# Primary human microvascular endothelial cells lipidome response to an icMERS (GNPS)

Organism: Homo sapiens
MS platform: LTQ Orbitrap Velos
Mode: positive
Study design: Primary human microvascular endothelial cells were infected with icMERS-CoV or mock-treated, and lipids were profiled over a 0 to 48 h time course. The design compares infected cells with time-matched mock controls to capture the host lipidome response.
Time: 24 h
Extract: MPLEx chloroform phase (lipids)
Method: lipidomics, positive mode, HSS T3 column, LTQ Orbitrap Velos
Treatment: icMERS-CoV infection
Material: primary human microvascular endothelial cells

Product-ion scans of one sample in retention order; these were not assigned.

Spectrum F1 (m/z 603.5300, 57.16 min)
strong (>30%): 603.5327 95.0850 135.1166 109.1008 265.2520 121.1008 97.1007
medium (5-30%): 149.1321 247.2415 123.1165 111.1164 107.0852 93.0694 163.1478

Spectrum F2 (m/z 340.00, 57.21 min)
strong (>30%): 340.0038
medium (5-30%): 276.0420 130.9911
weak (<5%): 196.9827 218.9848 104.0159 121.0187 263.0105 216.9883 105.0239 124.0223 91.0079 168.9875

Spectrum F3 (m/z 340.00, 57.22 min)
strong (>30%): 276.0760
medium (5-30%): 263.0756 219.0608 265.2715 104.0158 323.3719 131.0968 109.1223

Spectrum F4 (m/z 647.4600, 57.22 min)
strong (>30%): 591.3942 535.3322 647.4571

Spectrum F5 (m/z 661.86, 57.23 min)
strong (>30%): 605.3733 549.3110
medium (5-30%): 493.2492

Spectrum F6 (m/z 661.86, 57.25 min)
strong (>30%): 605.4263 606.3749
medium (5-30%): 549.3375
weak (<5%): 550.3270

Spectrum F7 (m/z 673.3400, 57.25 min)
strong (>30%): 656.0982
medium (5-30%): 297.3394 296.3209 295.3488 654.6271 342.0544 512.5338 656.8441 526.5081 279.3096

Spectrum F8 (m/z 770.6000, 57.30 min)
strong (>30%): 629.5851 184.0553
medium (5-30%): 628.7799 711.4998 627.6371

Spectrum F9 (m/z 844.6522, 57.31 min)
strong (>30%): 184.0728 309.2776 281.2466
medium (5-30%): 659.5933

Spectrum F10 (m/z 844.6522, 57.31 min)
strong (>30%): 659.6953
medium (5-30%): 309.3162 786.7025 281.2617 703.6628
weak (<5%): 184.0345

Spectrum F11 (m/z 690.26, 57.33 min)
strong (>30%): 184.0727
medium (5-30%): 634.4047 578.3458 283.2624 255.2306 227.1994 549.5275 633.3972 326.2771 444.2355
weak (<5%): 577.3469

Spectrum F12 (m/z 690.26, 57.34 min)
strong (>30%): 549.5947 634.5296 633.4284 672.6192 671.6790 184.0435
medium (5-30%): 673.6299 365.2526 405.3724 283.2924 255.2646 377.3607 364.3166 433.3657

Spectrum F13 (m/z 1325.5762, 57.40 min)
strong (>30%): 786.6952 787.6629
medium (5-30%): 774.7558 760.7098 788.6969 770.8797 540.6336 768.5994 745.8129 1290.2351 1307.9812 539.7667 718.5886 697.6191

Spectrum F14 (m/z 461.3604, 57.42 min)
strong (>30%): 289.1375 303.2065 141.1290 155.1580 443.5063 85.1169 307.2334 321.3162
medium (5-30%): 149.0563 113.1004 302.3113 167.0799
weak (<5%): 123.1354 377.3905

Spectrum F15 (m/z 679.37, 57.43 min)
strong (>30%): 662.2175 322.0281 323.3110
medium (5-30%): 623.4207 305.3315 660.5741
weak (<5%): 567.3644

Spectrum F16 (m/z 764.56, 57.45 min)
strong (>30%): 378.2889 404.3470 387.3220
medium (5-30%): 746.6602 184.1044 623.6244 579.6255 361.3260
weak (<5%): 376.3270 185.0760

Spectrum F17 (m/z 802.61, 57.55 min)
strong (>30%): 184.0562 390.2731
medium (5-30%): 416.4326 185.0269 442.3871 413.3480 617.6009 784.7537 744.6774 387.3982 186.1751 661.6300
weak (<5%): 414.3364 361.3432

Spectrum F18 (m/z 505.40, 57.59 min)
strong (>30%): 487.4924
medium (5-30%): 489.6739 488.5360 486.5906 469.5149 447.4283 490.6904 179.2015 449.4256 419.4851 165.1700 253.1511 379.2474 421.4674

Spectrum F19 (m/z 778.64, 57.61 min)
strong (>30%): 637.6132 391.2832 390.2905 392.2824
medium (5-30%): 760.6063 388.3240 389.3755 421.4064 387.3249 184.0595 403.4689
weak (<5%): 593.6998 393.2955 418.3209

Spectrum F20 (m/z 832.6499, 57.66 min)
strong (>30%): 184.0729
medium (5-30%): 649.5123 146.9814 269.2471 309.2780 246.0882
weak (<5%): 627.5309

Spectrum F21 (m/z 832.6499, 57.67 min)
strong (>30%): 773.4800
medium (5-30%): 774.6193 649.5632 789.5311 647.5907 184.0705 691.5850 309.3430
weak (<5%): 269.1783 814.6847

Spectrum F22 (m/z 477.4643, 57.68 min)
strong (>30%): 109.1008 137.1322 123.1165 95.0850 97.1006 151.1478 113.0593
medium (5-30%): 111.1164 183.1376 165.1634 165.1269 137.0958 179.1791 179.1426

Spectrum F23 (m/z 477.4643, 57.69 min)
strong (>30%): 459.4489
medium (5-30%): 393.3728 351.3034 337.2964 379.3654 323.2906 309.2594 365.3769 295.2560 407.3523 281.2415 441.5399 421.4048 267.2332

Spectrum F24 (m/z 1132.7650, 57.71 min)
strong (>30%): 1114.8789 628.6257
medium (5-30%): 720.6614 952.9181 970.9534 721.7296 790.7710 309.3110 970.2073 610.7040 646.8175 1098.1963 808.6281
weak (<5%): 307.3533

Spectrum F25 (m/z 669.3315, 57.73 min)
strong (>30%): 652.1859 295.2760
medium (5-30%): 340.0041 650.6564

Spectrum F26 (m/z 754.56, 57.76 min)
strong (>30%): 390.3075 391.3105 389.3042
medium (5-30%): 365.2655 364.2858 366.2659 363.2886 613.5572
weak (<5%): 267.2870 95.0850 266.2839 121.1007

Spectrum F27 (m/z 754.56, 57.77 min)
strong (>30%): 365.2674 364.3335 390.3251 366.2376 391.3004 736.6127 613.5815
medium (5-30%): 389.2850 392.2778
weak (<5%): 735.8650

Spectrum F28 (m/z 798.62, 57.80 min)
strong (>30%): 184.0362
medium (5-30%): 738.6205 185.0400 739.5872 755.5491

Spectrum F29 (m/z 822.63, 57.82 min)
strong (>30%): 184.0701 763.5976
medium (5-30%): 681.6464 639.6143 185.0204

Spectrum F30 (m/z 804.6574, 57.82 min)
strong (>30%): 184.0728
medium (5-30%): 185.0764 186.0771
weak (<5%): 187.0811

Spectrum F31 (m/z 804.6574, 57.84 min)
strong (>30%): 619.6100 663.6597 746.6739
medium (5-30%): 745.5485 184.0689 786.8056 605.7163 443.4134 787.7388 390.3365
weak (<5%): 416.3751 391.3147

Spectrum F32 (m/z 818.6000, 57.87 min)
strong (>30%): 759.5557 633.6397 184.0604
medium (5-30%): 677.5334 550.4067

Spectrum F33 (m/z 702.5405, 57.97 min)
strong (>30%): 390.2920 364.3011
medium (5-30%): 684.6036 339.3221 313.3227

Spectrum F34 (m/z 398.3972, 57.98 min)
strong (>30%): 338.3769

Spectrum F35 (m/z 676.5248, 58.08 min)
strong (>30%): 364.2915
medium (5-30%): 313.2802 658.5717 392.2906

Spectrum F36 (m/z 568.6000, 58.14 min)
strong (>30%): 568.6000
weak (<5%): 550.5919 312.3255 296.3305

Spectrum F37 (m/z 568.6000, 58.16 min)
strong (>30%): 550.6658 551.6320
medium (5-30%): 296.3346 312.3611 532.6212

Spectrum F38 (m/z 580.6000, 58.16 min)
strong (>30%): 281.2466 562.5905
medium (5-30%): 296.3293 123.1165 324.3608 109.1006 95.0849 545.5290 352.3916 97.1005 137.1320 517.5352 268.2985 225.1840

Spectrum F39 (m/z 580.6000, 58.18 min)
strong (>30%): 563.5590 562.5856
medium (5-30%): 281.2701
weak (<5%): 545.5158 282.3157 517.5620

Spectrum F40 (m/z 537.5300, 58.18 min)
strong (>30%): 282.2784 299.3049 281.2944
medium (5-30%): 537.5341 310.3096 271.2737 254.2473 327.3360

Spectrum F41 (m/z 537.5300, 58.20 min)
strong (>30%): 281.3351 299.3197
medium (5-30%): 282.2718 519.5373 309.3407 253.2950 520.2943

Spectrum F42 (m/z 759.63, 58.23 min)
strong (>30%): 184.0210 618.5654
medium (5-30%): 741.5842
weak (<5%): 617.6913

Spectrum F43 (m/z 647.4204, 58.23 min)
strong (>30%): 591.3563 647.4204 535.2883 479.2324
medium (5-30%): 535.3571 423.1705

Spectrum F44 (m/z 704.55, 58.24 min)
strong (>30%): 311.2934 227.2000 340.2916 184.0729 341.2947 314.2763 255.2312 339.2880 283.2623
medium (5-30%): 313.2731 315.2791 365.2639 563.5380 185.0765

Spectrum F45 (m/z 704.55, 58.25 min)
strong (>30%): 365.2980 563.5632 391.2965 364.3209 366.2999 686.6333 392.2868 390.2798
medium (5-30%): 340.3138 311.3048 341.3211 339.3174 314.2991 227.2381

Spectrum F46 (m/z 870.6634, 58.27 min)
strong (>30%): 184.0728 309.2776 307.2623
medium (5-30%): 870.6675 685.6083
weak (<5%): 246.0879 95.0851

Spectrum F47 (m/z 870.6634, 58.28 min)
strong (>30%): 685.7355 309.3069
medium (5-30%): 307.2374 729.7271 812.7208 811.6959 852.8764 184.0500 853.8006

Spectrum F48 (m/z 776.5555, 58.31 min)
strong (>30%): 392.3275 385.3300
medium (5-30%): 758.6689
weak (<5%): 635.6006

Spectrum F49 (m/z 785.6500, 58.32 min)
strong (>30%): 184.0397 726.5327
medium (5-30%): 725.5264 767.6775
weak (<5%): 602.5552

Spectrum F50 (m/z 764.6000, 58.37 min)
strong (>30%): 184.0490
medium (5-30%): 185.0317 186.0304
weak (<5%): 378.2672

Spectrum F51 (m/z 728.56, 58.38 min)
strong (>30%): 390.2758
medium (5-30%): 339.3399 710.6187 587.5995
weak (<5%): 365.3194 364.2968

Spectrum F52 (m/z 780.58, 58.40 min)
strong (>30%): 639.5967 391.3045 390.3644
medium (5-30%): 392.2753 762.6435 389.4582
weak (<5%): 761.7169

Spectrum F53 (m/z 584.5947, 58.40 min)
strong (>30%): 584.5965 296.3305
medium (5-30%): 454.4604 566.5860 468.4763 538.5541 440.4450 524.5385 510.5235 482.4918 496.5077 408.4555 299.3175 284.2941

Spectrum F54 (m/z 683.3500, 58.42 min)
strong (>30%): 666.2540 309.3531
medium (5-30%): 340.0016 291.2814 627.5392 664.7040 552.6502
weak (<5%): 537.7173

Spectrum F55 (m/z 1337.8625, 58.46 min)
strong (>30%): 1116.8588 772.6912 1319.9447
medium (5-30%): 770.7861 954.8967 648.8416 971.6893 1134.8018 1175.3523 851.8898 972.7681 566.7748 841.6761 1115.6923

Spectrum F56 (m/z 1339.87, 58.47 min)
strong (>30%): 772.7430 788.8491
medium (5-30%): 772.1362 1322.1562 568.6308 1119.0167 774.9039
weak (<5%): 773.8566 631.7646

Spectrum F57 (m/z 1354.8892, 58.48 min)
strong (>30%): 789.7657 788.6944 787.8160
medium (5-30%): 786.7795 770.8414 747.7025 771.7913 567.6287 746.6499 1337.1464 838.7368
weak (<5%): 1338.0863 989.9491 1278.9832

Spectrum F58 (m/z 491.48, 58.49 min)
strong (>30%): 109.1008 113.0593 123.1164 151.1477 137.1322 95.0850 155.1063 137.0958 123.0801 127.0750 97.1006 165.1633
medium (5-30%): 151.1112 111.1164

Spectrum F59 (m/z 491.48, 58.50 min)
strong (>30%): 473.5184
medium (5-30%): 351.3773 309.2831 323.3058 281.2387 365.3490 407.4150 295.2787 267.2458 337.3253 474.4821 253.2397 393.3775 379.3908

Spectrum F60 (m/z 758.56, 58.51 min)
strong (>30%): 184.0728 294.3145
weak (<5%): 617.5468

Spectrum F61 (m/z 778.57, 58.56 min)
strong (>30%): 390.2620 389.4232
medium (5-30%): 637.5697 760.5928 392.2819 393.2864

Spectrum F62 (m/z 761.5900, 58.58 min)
strong (>30%): 184.0772
medium (5-30%): 185.0653
weak (<5%): 293.3245

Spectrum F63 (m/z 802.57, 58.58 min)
strong (>30%): 184.0729
medium (5-30%): 385.2727 185.0764 186.0774
weak (<5%): 418.3069 198.0886

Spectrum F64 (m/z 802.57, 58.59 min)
strong (>30%): 418.3198
medium (5-30%): 385.2753 784.5774 184.0413
weak (<5%): 661.5888

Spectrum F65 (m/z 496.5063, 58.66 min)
strong (>30%): 461.5300 479.5229
medium (5-30%): 478.5788 123.1589 167.1381 440.2903

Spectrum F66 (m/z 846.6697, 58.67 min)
strong (>30%): 705.7183 661.7050 184.0819 788.7228
medium (5-30%): 787.7328 660.7509 659.6823
weak (<5%): 828.9335

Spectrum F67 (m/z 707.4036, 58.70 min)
strong (>30%): 351.3907 690.3401 322.0497
medium (5-30%): 333.3694 688.9415 566.6082 184.1204

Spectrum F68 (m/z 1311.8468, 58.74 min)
strong (>30%): 788.6695 746.6472
medium (5-30%): 1294.1199 772.8081 744.7194
weak (<5%): 760.7133 524.5728

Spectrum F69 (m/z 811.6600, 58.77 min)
strong (>30%): 184.0905 751.6096 752.5977
medium (5-30%): 793.8116 627.5540 628.6689

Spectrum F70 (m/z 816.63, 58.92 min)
strong (>30%): 184.0838
medium (5-30%): 185.0297 186.0246

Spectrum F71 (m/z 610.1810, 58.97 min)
strong (>30%): 355.0700 221.0845 285.0095 281.0512
medium (5-30%): 149.0449 266.9992 400.9848 356.0703 299.0617 239.0950 415.0367 147.0658 344.9767 286.0096

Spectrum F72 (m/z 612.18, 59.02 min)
strong (>30%): 357.0661 355.0690 221.0838 356.0696
medium (5-30%): 149.0445 285.0086 402.9810 223.0803 287.0052 283.0481 281.0511 299.0585 266.9986 417.0329

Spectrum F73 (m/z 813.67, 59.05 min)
strong (>30%): 184.0722
medium (5-30%): 185.1247 795.8593 186.1672

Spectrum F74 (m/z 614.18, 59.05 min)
strong (>30%): 357.0669 359.0646 358.0674 223.0804
medium (5-30%): 287.0058 356.0697 221.0840 355.0692 283.0476 404.9807 301.0580 149.0443 222.0845 268.9956

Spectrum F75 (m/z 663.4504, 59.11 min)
strong (>30%): 495.2644 551.3276
medium (5-30%): 607.3900 439.2021

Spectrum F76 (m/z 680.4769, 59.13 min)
strong (>30%): 624.4941 663.5357 662.5591 623.6814
medium (5-30%): 622.6234 645.3418 617.7294 567.5955 551.8498
weak (<5%): 550.5806 568.5392 619.6572 324.3308

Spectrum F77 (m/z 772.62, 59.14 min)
strong (>30%): 631.6554 184.0778
medium (5-30%): 630.7697 629.6819

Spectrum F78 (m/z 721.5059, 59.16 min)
strong (>30%): 580.5803 581.5666 184.0314
medium (5-30%): 663.4648 579.6137 185.0230

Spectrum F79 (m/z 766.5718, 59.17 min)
strong (>30%): 378.3068 389.3447
medium (5-30%): 390.3017 748.6975 625.6255 611.6248 184.0835 364.3117
weak (<5%): 406.3707

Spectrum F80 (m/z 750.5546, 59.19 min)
strong (>30%): 609.6975 663.5679 364.3610 390.3520 607.6102
medium (5-30%): 608.6916 707.6185 732.7814 387.3907 652.8247 361.4147 606.4695 664.6346 565.5786

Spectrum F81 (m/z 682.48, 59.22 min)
strong (>30%): 665.5735 664.7050
medium (5-30%): 626.3620 673.6478 549.5854 646.6504 411.4277 383.4627 399.2864 483.3650 647.8784 583.7416 608.5999 624.7433

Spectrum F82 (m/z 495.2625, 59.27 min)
strong (>30%): 439.5369
medium (5-30%): 384.0488

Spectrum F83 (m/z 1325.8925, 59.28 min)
strong (>30%): 551.3268 495.2641 607.3885
medium (5-30%): 439.2012 663.4507 920.3829 993.0203 104.1417 616.1068 251.9215
weak (<5%): 503.0409 740.3954 572.5273 918.4177

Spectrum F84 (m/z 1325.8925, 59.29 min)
strong (>30%): 663.4830 607.4080
medium (5-30%): 495.3083 551.3616 439.2043

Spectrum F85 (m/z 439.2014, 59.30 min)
strong (>30%): 327.0774 383.1399 439.2025
medium (5-30%): 384.1434 328.0810

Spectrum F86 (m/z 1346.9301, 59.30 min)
strong (>30%): 1143.9862 819.0497
medium (5-30%): 981.8102 657.2395 639.6689 721.6985 656.5730 638.7849 1330.3143
weak (<5%): 610.6274

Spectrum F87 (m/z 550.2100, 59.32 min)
strong (>30%): 221.0837 295.1020
medium (5-30%): 239.0941 369.1206 225.0424 281.0501 265.2708 149.0444 264.2678 299.0608 207.0318 355.0692 147.0651 95.0851

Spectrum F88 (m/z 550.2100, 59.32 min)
strong (>30%): 533.0756 369.0809 221.0483
medium (5-30%): 443.1248 295.0681 531.4819 264.2570
weak (<5%): 517.1094

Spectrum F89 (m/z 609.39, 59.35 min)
strong (>30%): 497.2707 553.3336 496.2684
medium (5-30%): 441.2080 552.3309 440.2049 609.3965

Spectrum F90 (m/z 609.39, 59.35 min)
strong (>30%): 553.3770 355.1052
medium (5-30%): 552.4274 497.3227 371.1405
weak (<5%): 591.6573 577.1600 281.0920

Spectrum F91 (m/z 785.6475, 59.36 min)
strong (>30%): 184.0792
medium (5-30%): 767.7058 644.6343
